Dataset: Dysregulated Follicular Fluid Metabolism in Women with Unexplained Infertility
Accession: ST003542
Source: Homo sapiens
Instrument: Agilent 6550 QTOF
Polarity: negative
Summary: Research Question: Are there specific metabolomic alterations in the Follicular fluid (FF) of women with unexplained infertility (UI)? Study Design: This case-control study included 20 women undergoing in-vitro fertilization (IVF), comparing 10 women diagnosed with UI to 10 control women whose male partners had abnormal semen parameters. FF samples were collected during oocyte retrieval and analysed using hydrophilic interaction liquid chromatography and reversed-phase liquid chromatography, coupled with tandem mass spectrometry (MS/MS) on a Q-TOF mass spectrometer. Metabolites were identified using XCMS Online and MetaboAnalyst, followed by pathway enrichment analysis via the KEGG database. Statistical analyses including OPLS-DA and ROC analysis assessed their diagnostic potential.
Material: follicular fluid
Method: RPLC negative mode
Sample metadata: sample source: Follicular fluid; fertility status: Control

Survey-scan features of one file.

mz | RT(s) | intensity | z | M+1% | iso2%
454.9972 | 319 | 8.3e2 | - | - | -
388.9860 | 319 | 7.9e2 | - | - | -
406.9985 | 319 | 6.1e2 | - | - | -
475.9945 | 319 | 5.6e2 | - | - | -
449.0245 | 319 | 4.3e2 | - | - | -
603.1608 | 320 | 1.3e3 | 1 | 37 | -
282.9782 | 320 | 1.0e3 | - | - | -
274.9839 | 320 | 9.6e2 | - | - | -
178.9828 | 320 | 7.6e2 | - | - | -
281.0560 | 320 | 7.3e2 | - | - | -
128.9929 | 320 | 6.6e2 | - | - | -
384.1498 | 320 | 5.2e2 | - | - | -
171.0158 | 320 | 3.3e2 | - | - | -
158.9821 | 320 | 3.2e2 | - | - | -
453.2113 | 320 | 3.1e2 | - | - | -
291.1526 | 321 | 1.4e3 | - | - | -
170.9831 | 321 | 1.2e3 | - | - | -
162.9917 | 321 | 7.3e2 | - | - | -
194.0764 | 321 | 6.6e2 | - | - | -
261.8071 | 321 | 6.2e2 | - | - | -
207.0986 | 321 | 5.4e2 | - | - | -
482.9939 | 321 | 4.8e2 | - | - | -
242.1686 | 322 | 3.4e3 | 1 | 18 | -
248.9889 | 322 | 1.2e3 | - | - | -
435.9978 | 322 | 9.3e2 | - | - | -
348.9833 | 322 | 9.2e2 | - | - | -
159.8493 | 322 | 9.0e2 | - | - | -
258.9953 | 322 | 8.3e2 | - | - | -
150.8791 | 322 | 6.2e2 | - | - | -
403.1468 | 322 | 5.9e2 | - | - | -
453.0124 | 322 | 5.6e2 | - | - | -
477.9942 | 322 | 5.4e2 | - | - | -
486.9999 | 322 | 4.8e2 | - | - | -
432.0005 | 323 | 1.8e3 | - | - | -
396.9921 | 323 | 9.0e2 | - | - | -
154.9240 | 323 | 8.3e2 | - | - | -
256.9767 | 323 | 7.8e2 | - | - | -
140.9139 | 323 | 7.1e2 | - | - | -
190.9879 | 323 | 7.0e2 | - | - | -
148.9818 | 323 | 5.4e2 | - | - | -
